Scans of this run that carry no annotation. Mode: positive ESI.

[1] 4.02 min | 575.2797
"Ion m/z","norm. int."
"221.0519","64"
"233.0679","64"
"261.1079","391"
"262.1165","112"
"313.9373","62"
"335.1926","66"
"337.1047","999"
"338.1059","350"
"365.1325","121"
"401.2925","73"
"446.1594","73"
"454.1378","69"
"476.2160","62"
"519.2870","66"

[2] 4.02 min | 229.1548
"Ion m/z","norm. int."
"94.0508","377"
"100.1094","475"
"105.0330","737"
"106.0335","393"
"116.0665","377"
"130.0652","393"
"135.0865","393"
"182.1466","393"
"203.0212","393"
"207.1099","410"
"209.1810","442"
"213.1005","508"
"214.1046","868"
"227.1247","999"

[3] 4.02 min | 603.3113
"Ion m/z","norm. int."
"156.0766","49"
"256.0434","53"
"257.1869","55"
"261.1105","235"
"262.1113","69"
"365.1368","999"
"366.1034","53"
"366.1379","186"
"367.1405","59"
"399.9036","65"
"435.2153","51"
"550.8549","59"
"579.3255","55"
"601.2499","253"

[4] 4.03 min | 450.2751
"Ion m/z","norm. int."
"111.0435","45"
"127.0736","70"
"155.0700","115"
"217.1055","45"
"389.1867","44"
"433.2073","999"
"434.2106","308"
"435.2148","56"

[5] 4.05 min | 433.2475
"Ion m/z","norm. int."
"111.0434","486"
"113.0604","319"
"119.0554","167"
"155.0696","999"
"156.0706","199"
"173.0785","199"
"217.1063","293"
"218.1068","314"
"261.1347","204"
"293.2030","230"
"311.2130","173"
"389.1810","654"
"390.1811","183"
"431.2291","188"

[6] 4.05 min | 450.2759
"Ion m/z","norm. int."
"121.0773","70"
"127.0722","113"
"155.0677","194"
"173.0808","56"
"205.0947","54"
"222.1293","66"
"258.1013","63"
"261.1447","54"
"294.1264","61"
"311.1604","99"
"329.1498","66"
"413.2297","56"
"433.2076","999"
"434.2091","278"

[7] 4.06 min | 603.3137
"Ion m/z","norm. int."
"105.0368","56"
"261.1090","264"
"365.1352","999"
"365.2227","51"
"366.1433","180"
"367.1342","47"

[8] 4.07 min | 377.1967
"Ion m/z","norm. int."
"160.9916","62"
"258.1009","999"
"259.1021","79"
"295.0840","74"

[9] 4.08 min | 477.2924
"Ion m/z","norm. int."
"105.0323","388"
"106.0354","63"
"117.0896","160"
"123.0447","40"
"163.0751","999"
"164.0770","128"
"239.1270","578"
"240.1295","96"
"475.2734","44"

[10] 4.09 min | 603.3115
"Ion m/z","norm. int."
"261.1116","361"
"262.1132","77"
"307.1957","47"
"363.1717","46"
"365.1349","999"
"365.1953","48"
"366.1400","228"

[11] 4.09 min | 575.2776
"Ion m/z","norm. int."
"160.9950","54"
"199.1276","58"
"261.1092","704"
"262.1111","87"
"290.9128","54"
"316.8505","58"
"335.1849","72"
"337.1051","999"
"338.1092","292"
"339.1097","111"
"340.0721","70"
"365.1445","103"
"445.2359","58"
"460.6982","54"

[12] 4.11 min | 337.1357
"Ion m/z","norm. int."
"135.0125","449"
"155.0869","400"
"205.1344","483"
"207.9232","400"
"216.1015","400"
"245.0755","449"
"264.1947","400"
"290.0179","400"
"291.1771","400"
"292.2162","433"
"297.3197","400"
"321.1722","433"
"335.1856","999"
"335.2146","849"

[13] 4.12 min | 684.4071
"Ion m/z","norm. int."
"155.0704","182"
"173.0799","149"
"217.1066","110"
"323.1692","117"
"353.2272","999"
"354.2309","232"
"369.1948","73"
"433.2064","222"
"539.2743","62"
"543.2557","68"
"561.2463","120"
"649.3067","120"
"650.3093","80"
"667.3202","168"

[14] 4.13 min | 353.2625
"Ion m/z","norm. int."
"95.0871","172"
"121.0597","159"
"129.0589","159"
"131.0794","159"
"153.0902","185"
"176.1535","159"
"223.0590","179"
"258.1060","179"
"283.0879","159"
"294.1092","185"
"300.0964","159"
"335.2742","165"
"337.1689","245"
"351.2142","999"

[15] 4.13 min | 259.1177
"Ion m/z","norm. int."
"125.0896","615"
"136.0658","564"
"154.1293","666"
"155.0696","640"
"155.1018","666"
"163.0754","999"
"164.0775","615"
"175.1547","564"
"181.1256","564"
"207.1384","845"
"215.0623","615"
"217.0800","947"
"225.1552","794"
"251.1167","743"

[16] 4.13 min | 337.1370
"Ion m/z","norm. int."
"94.1028","523"
"110.0677","595"
"124.9873","595"
"156.0722","785"
"163.0737","714"
"197.0455","547"
"212.1013","714"
"222.0699","571"
"275.2030","571"
"285.1894","999"
"301.2051","523"
"303.2321","523"
"317.2185","619"
"335.1806","904"

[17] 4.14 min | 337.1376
"Ion m/z","norm. int."
"106.0355","560"
"110.0761","584"
"119.9683","706"
"123.0432","536"
"137.0929","584"
"156.0766","999"
"166.0888","804"
"227.0847","609"
"279.0944","512"
"297.0730","512"
"301.1376","560"
"311.0515","584"
"328.9369","804"
"335.1820","512"

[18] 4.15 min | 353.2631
"Ion m/z","norm. int."
"201.0485","324"
"206.1210","299"
"221.1110","324"
"232.0888","337"
"233.0621","299"
"251.9809","324"
"287.1692","311"
"331.1077","350"
"335.2269","441"
"336.2465","350"
"337.2066","311"
"351.1753","999"
"351.1837","467"
"351.2137","869"

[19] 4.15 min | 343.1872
"Ion m/z","norm. int."
"105.0325","603"
"127.1125","78"
"162.8910","75"
"163.0757","999"
"164.0791","135"
"197.1125","87"
"202.0647","78"
"209.1181","129"
"218.1144","78"
"273.1855","81"
"283.2084","81"
"307.1901","87"
"309.2074","129"
"325.1972","129"

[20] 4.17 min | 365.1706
"Ion m/z","norm. int."
"105.0706","549"
"119.0792","574"
"136.0843","524"
"149.0191","599"
"166.1349","574"
"167.0767","999"
"171.1387","599"
"184.0972","574"
"226.1328","574"
"243.0889","799"
"251.0947","624"
"313.2118","574"
"346.2890","674"
"363.2175","649"

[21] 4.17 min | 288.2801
"Ion m/z","norm. int."
"111.0838","74"
"169.1587","86"
"173.0951","86"
"204.0792","89"
"220.2052","101"
"222.2205","129"
"229.0906","92"
"234.2190","98"
"235.2110","129"
"252.2322","999"
"253.2345","108"
"269.0844","77"
"270.2395","163"
"272.1787","80"

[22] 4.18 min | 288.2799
"Ion m/z","norm. int."
"123.0653","89"
"133.0674","119"
"133.1032","123"
"136.0751","93"
"160.9857","89"
"169.1584","93"
"186.1823","152"
"222.2215","115"
"223.2198","111"
"224.1221","89"
"250.2175","200"
"252.2322","999"
"253.2386","275"
"270.2082","93"

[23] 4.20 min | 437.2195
"Ion m/z","norm. int."
"101.0586","197"
"105.0689","176"
"128.0805","183"
"142.0798","218"
"160.0536","190"
"207.0640","197"
"281.7046","204"
"295.1519","267"
"317.1323","239"
"377.1548","999"
"378.1675","218"
"434.2459","316"
"435.2384","288"
"435.2713","429"

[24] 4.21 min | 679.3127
"Ion m/z","norm. int."
"133.0880","246"
"182.0767","97"
"320.1255","119"
"335.1881","101"
"337.1019","395"
"338.1132","123"
"341.2017","101"
"365.1359","999"
"366.1363","455"
"435.2815","108"
"481.2798","138"
"515.3539","112"
"579.9619","108"
"626.0349","101"

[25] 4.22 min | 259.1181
"Ion m/z","norm. int."
"113.0625","466"
"117.0905","488"
"123.1204","511"
"137.0556","511"
"137.0929","488"
"147.0282","533"
"163.0801","999"
"164.0785","977"
"169.0694","622"
"196.0782","555"
"197.0818","488"
"202.9985","555"
"209.1062","666"
"256.0561","533"

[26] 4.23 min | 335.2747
"Ion m/z","norm. int."
"105.0312","833"
"110.0761","244"
"119.0792","255"
"121.1056","255"
"149.0634","999"
"150.0622","833"
"167.1102","266"
"175.1575","266"
"177.1233","289"
"185.0535","266"
"235.1308","255"
"277.0784","311"
"333.1722","400"
"333.1959","300"

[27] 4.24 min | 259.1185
"Ion m/z","norm. int."
"105.0306","939"
"105.0694","500"
"108.9089","460"
"111.0824","999"
"114.0711","460"
"137.0580","779"
"153.0980","639"
"163.0746","519"
"164.0796","759"
"181.0772","539"
"215.2287","599"
"223.0608","480"
"226.1031","500"
"240.1947","480"

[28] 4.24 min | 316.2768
"Ion m/z","norm. int."
"95.0814","81"
"97.0301","61"
"105.0334","380"
"106.0351","75"
"139.1141","61"
"149.0596","999"
"150.0628","290"
"151.0674","59"
"160.0864","81"
"211.0545","70"
"229.0456","61"
"236.0923","70"
"256.9925","67"
"257.1739","215"

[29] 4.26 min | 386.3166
"Ion m/z","norm. int."
"107.0638","939"
"121.0661","559"
"133.0789","519"
"136.0890","859"
"145.0292","479"
"155.1044","479"
"182.0905","999"
"184.9076","479"
"211.1360","539"
"235.1126","479"
"250.1568","799"
"318.2188","799"
"349.2072","619"
"359.1606","639"

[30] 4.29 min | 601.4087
"Ion m/z","norm. int."
"107.0492","575"
"108.0521","84"
"147.0786","89"
"189.1261","165"
"261.1099","74"
"283.1691","999"
"284.1734","304"
"285.1752","43"
"365.1335","248"
"366.1371","46"

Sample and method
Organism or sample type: Homo sapiens
Acquired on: maXis
Preparation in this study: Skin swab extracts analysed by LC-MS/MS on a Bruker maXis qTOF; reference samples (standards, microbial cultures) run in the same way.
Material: skin swab
Project: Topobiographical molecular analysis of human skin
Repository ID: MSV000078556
